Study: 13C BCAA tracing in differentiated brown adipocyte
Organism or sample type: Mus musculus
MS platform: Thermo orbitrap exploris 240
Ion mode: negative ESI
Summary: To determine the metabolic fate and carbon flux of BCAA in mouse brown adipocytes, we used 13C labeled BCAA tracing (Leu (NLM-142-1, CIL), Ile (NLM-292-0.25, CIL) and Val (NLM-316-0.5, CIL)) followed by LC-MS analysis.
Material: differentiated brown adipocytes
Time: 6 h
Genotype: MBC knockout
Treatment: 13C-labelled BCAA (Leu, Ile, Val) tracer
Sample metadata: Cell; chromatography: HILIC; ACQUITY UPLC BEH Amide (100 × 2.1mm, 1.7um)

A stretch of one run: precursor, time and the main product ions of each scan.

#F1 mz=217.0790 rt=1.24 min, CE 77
LARGE, >30%: 135.0760
MEDIUM, 10-30%: 59.0139
SMALL, <10%: 61.9884, 78.9190, 174.9924

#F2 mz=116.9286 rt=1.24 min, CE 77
LARGE, >30%: 116.9287
MEDIUM, 10-30%: 99.9259
SMALL, <10%: 59.0139

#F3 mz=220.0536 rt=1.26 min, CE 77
LARGE, >30%: 61.9884
MEDIUM, 10-30%: 135.0759
SMALL, <10%: 80.9168, 101.9809, 205.1239

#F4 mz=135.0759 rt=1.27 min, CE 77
LARGE, >30%: 135.0761
SMALL, <10%: 41.0578, 46.0234, 72.9612, 83.1020, 89.0431, 100.0837, 106.0776

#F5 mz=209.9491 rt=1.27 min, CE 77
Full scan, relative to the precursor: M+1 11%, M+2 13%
LARGE, >30%: 61.9884
MEDIUM, 10-30%: 209.9492

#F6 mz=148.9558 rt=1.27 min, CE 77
LARGE, >30%: 61.9884, 63.9927, 121.0299
MEDIUM, 10-30%: 45.9936, 79.9576, 85.0639, 118.9081, 119.9057, 142.1537
SMALL, <10%: 56.9803

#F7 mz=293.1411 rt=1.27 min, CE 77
LARGE, >30%: 135.0760, 220.1471, 221.1549, 236.1056
SMALL, <10%: 59.0140, 61.9884, 71.0139, 80.9169, 127.0767, 175.0685, 192.1158, 207.1393, 235.1343

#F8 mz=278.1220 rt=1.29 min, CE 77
LARGE, >30%: 61.9884, 120.0569, 135.0759
MEDIUM, 10-30%: 121.9442
SMALL, <10%: 59.0139, 79.9575, 80.9654, 91.0586, 119.9473, 148.9562, 160.0495, 174.9928, 175.0685, 190.0558, 192.9461, 232.7653, 278.1222

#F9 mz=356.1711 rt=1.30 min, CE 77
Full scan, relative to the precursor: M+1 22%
LARGE, >30%: 61.9884

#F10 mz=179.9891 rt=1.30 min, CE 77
LARGE, >30%: 179.9890
MEDIUM, 10-30%: 68.9958
SMALL, <10%: 45.9935, 48.0073, 61.9884, 78.9189, 120.0571, 147.8455

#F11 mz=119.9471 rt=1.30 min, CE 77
LARGE, >30%: 91.0586
MEDIUM, 10-30%: 61.9883, 79.9574
SMALL, <10%: 89.1195

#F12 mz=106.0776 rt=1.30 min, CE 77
LARGE, >30%: 106.0777
MEDIUM, 10-30%: 59.9965
SMALL, <10%: 53.9331

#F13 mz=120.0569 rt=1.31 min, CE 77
LARGE, >30%: 120.0570
MEDIUM, 10-30%: 91.0586
SMALL, <10%: 42.9311, 61.9884, 75.0637, 79.9574, 105.9920

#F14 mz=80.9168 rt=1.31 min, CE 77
LARGE, >30%: 80.9169
SMALL, <10%: 80.9653

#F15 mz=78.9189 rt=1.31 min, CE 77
LARGE, >30%: 78.9189

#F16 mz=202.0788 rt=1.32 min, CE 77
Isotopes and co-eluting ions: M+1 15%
LARGE, >30%: 158.9774
MEDIUM, 10-30%: 59.0139
SMALL, <10%: 80.9654, 110.9538, 117.9286, 120.0569, 135.0765, 137.9404, 159.9809

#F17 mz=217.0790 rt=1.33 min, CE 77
LARGE, >30%: 135.0760
MEDIUM, 10-30%: 59.0139
SMALL, <10%: 61.9883, 174.9923

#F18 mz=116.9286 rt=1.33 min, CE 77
LARGE, >30%: 99.9258, 116.9287
SMALL, <10%: 59.0139, 100.9261

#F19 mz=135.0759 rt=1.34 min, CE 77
LARGE, >30%: 135.0760
SMALL, <10%: 57.9372, 70.9844, 89.0430, 93.0124, 106.0777

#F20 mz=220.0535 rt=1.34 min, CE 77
LARGE, >30%: 61.9884
MEDIUM, 10-30%: 135.0759
SMALL, <10%: 101.9809, 116.9681

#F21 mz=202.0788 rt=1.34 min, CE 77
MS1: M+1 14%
LARGE, >30%: 158.9774
MEDIUM, 10-30%: 53.9078, 85.9592, 87.1121

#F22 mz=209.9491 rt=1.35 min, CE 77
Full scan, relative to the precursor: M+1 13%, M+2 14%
LARGE, >30%: 61.9884
MEDIUM, 10-30%: 209.9491

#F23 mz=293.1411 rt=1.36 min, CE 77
LARGE, >30%: 135.0759
MEDIUM, 10-30%: 220.1468, 221.1547, 236.1055
SMALL, <10%: 61.9884, 79.9574, 122.9760, 175.0683

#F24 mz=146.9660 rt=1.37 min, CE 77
LARGE, >30%: 61.9884
SMALL, <10%: 45.9935

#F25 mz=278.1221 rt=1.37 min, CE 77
LARGE, >30%: 61.9884, 120.0569, 135.0759
MEDIUM, 10-30%: 121.9441
SMALL, <10%: 59.0140, 80.9653, 91.0587, 119.9472, 148.9561, 160.0497, 174.9929, 175.0689, 190.0558, 192.9456, 278.1226

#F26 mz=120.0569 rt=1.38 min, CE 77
LARGE, >30%: 120.0570
MEDIUM, 10-30%: 91.0586
SMALL, <10%: 56.0531, 60.9888, 61.9885, 75.0635, 79.9574

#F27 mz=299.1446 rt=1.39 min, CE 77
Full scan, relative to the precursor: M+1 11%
LARGE, >30%: 61.9884, 135.0760
MEDIUM, 10-30%: 57.9326, 59.0140, 63.8872, 140.9867, 180.9420, 186.8547
SMALL, <10%: 56.0215, 96.0227, 145.1889, 202.0121

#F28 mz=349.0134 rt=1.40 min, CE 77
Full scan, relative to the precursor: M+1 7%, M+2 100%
LARGE, >30%: 135.0759, 146.9589, 190.9486
MEDIUM, 10-30%: 61.9883, 193.0345, 195.0314
SMALL, <10%: 76.9591, 94.9252, 120.0571, 230.9418

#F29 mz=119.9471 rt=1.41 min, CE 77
LARGE, >30%: 61.9884, 91.0586
MEDIUM, 10-30%: 75.0637, 79.9574
SMALL, <10%: 46.9636, 51.9242

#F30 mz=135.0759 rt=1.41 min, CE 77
LARGE, >30%: 135.0760
SMALL, <10%: 89.0428, 106.0780, 109.9422

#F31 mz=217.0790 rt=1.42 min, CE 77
LARGE, >30%: 135.0759
MEDIUM, 10-30%: 59.0139
SMALL, <10%: 61.9884, 116.9287, 125.8926, 171.8857, 174.9923

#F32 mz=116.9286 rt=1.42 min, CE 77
LARGE, >30%: 99.9258, 116.9286
SMALL, <10%: 59.0139

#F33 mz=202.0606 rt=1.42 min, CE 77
LARGE, >30%: 62.9730, 98.9673, 116.9290, 177.8998

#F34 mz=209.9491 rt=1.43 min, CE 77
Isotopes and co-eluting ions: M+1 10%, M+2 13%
LARGE, >30%: 61.9884
MEDIUM, 10-30%: 209.9491

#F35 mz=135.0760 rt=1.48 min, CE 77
LARGE, >30%: 135.0760
MEDIUM, 10-30%: 109.9422
SMALL, <10%: 54.0728, 61.9884, 89.0430, 90.0056, 94.0745, 96.0123, 99.9258, 106.0776, 107.0506

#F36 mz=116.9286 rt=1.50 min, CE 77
LARGE, >30%: 116.9287
MEDIUM, 10-30%: 99.9259
SMALL, <10%: 59.0139, 100.9260

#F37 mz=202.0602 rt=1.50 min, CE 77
LARGE, >30%: 50.5418, 53.6850, 54.3431, 59.9654, 61.2277, 67.8694, 79.6501, 82.7372, 85.7951, 100.2121, 117.5676, 151.4299, 190.4170

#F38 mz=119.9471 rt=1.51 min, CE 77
LARGE, >30%: 91.0586
MEDIUM, 10-30%: 61.9884, 75.0638, 79.9574
SMALL, <10%: 47.0438, 89.0429

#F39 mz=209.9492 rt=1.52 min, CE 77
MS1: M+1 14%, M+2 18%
LARGE, >30%: 61.9884
MEDIUM, 10-30%: 209.9491

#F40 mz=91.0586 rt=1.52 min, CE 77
LARGE, >30%: 91.0586
SMALL, <10%: 48.0215, 51.9539, 63.9608, 87.9189

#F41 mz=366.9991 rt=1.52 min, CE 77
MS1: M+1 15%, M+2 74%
LARGE, >30%: 61.9883, 144.9619, 146.9590, 188.9513
MEDIUM, 10-30%: 59.0139, 79.9575, 117.8404, 149.0365, 151.0073, 175.0355, 190.9491, 271.1701, 291.1176, 333.2022, 351.8282

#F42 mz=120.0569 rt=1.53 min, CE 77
LARGE, >30%: 120.0570
MEDIUM, 10-30%: 91.0586
SMALL, <10%: 55.9816, 61.9884, 75.0636, 79.9575

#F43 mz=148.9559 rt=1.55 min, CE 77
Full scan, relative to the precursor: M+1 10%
LARGE, >30%: 61.9884, 63.9927, 118.9080, 121.0297
MEDIUM, 10-30%: 41.9986, 59.0140
SMALL, <10%: 45.0475, 52.0521

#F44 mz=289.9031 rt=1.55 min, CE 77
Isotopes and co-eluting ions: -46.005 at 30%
LARGE, >30%: 61.9884
MEDIUM, 10-30%: 144.9620
SMALL, <10%: 79.9576, 119.9473, 135.9211, 146.9660, 188.9520

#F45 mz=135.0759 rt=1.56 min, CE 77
LARGE, >30%: 135.0760
MEDIUM, 10-30%: 109.9421
SMALL, <10%: 61.9884, 65.0146, 65.9986, 66.0098, 89.0430, 99.9259, 101.9001, 106.0776, 107.0503

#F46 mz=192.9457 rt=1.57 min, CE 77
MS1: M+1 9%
LARGE, >30%: 148.9560
SMALL, <10%: 146.9592, 163.0280, 192.9460

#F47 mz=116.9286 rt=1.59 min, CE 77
LARGE, >30%: 99.9258, 116.9287
SMALL, <10%: 59.0140, 71.0137

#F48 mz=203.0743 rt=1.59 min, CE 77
LARGE, >30%: 96.1193, 148.1634, 184.9668, 195.0915

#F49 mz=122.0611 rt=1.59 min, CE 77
LARGE, >30%: 79.9574, 94.9809
MEDIUM, 10-30%: 61.9884
SMALL, <10%: 59.0139, 64.9703, 122.0613

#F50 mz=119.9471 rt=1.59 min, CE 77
LARGE, >30%: 61.9884, 91.0586
MEDIUM, 10-30%: 75.0638, 79.9574
SMALL, <10%: 40.9935, 42.0303, 51.0651, 84.0955

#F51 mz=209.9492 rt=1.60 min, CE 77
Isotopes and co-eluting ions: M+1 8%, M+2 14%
LARGE, >30%: 61.9884
MEDIUM, 10-30%: 209.9492
SMALL, <10%: 124.9716

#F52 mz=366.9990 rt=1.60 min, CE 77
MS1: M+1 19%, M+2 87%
LARGE, >30%: 144.9618, 188.9517
MEDIUM, 10-30%: 61.9883, 146.9590
SMALL, <10%: 80.9654, 122.9759, 144.0665, 190.9493, 318.9339

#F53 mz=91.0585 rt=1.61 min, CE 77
LARGE, >30%: 91.0586
SMALL, <10%: 52.5732, 57.3144, 61.6110, 80.4355, 81.1347

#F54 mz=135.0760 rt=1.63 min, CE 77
LARGE, >30%: 109.9421, 135.0760
SMALL, <10%: 40.9958, 42.9232, 57.9728, 61.9884, 66.0098, 70.9644, 79.9575, 80.9654, 89.0430, 92.0255, 93.0210, 93.0346, 96.8554, 99.9258, 106.0775, 107.0504, 108.0219

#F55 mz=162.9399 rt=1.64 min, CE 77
LARGE, >30%: 61.9884
MEDIUM, 10-30%: 118.9927
SMALL, <10%: 45.9935, 80.9653, 116.9212

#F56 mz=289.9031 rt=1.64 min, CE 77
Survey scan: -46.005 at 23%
LARGE, >30%: 61.9884
MEDIUM, 10-30%: 144.9618
SMALL, <10%: 119.9474, 135.9213, 146.9659, 188.9519

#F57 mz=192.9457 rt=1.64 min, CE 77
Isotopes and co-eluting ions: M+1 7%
LARGE, >30%: 148.9560
SMALL, <10%: 146.9591, 163.0279, 192.9461

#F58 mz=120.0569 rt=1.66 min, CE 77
LARGE, >30%: 120.0570
MEDIUM, 10-30%: 91.0586
SMALL, <10%: 42.9637, 44.0552, 49.9058, 61.9884, 79.9575

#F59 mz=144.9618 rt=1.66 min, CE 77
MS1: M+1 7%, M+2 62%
LARGE, >30%: 59.2161, 64.5415, 71.4599, 71.5685, 74.3841, 76.3027, 82.6159, 111.8839

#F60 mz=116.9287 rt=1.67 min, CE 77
LARGE, >30%: 99.9259, 116.9287
SMALL, <10%: 71.0141, 87.0087, 100.9260
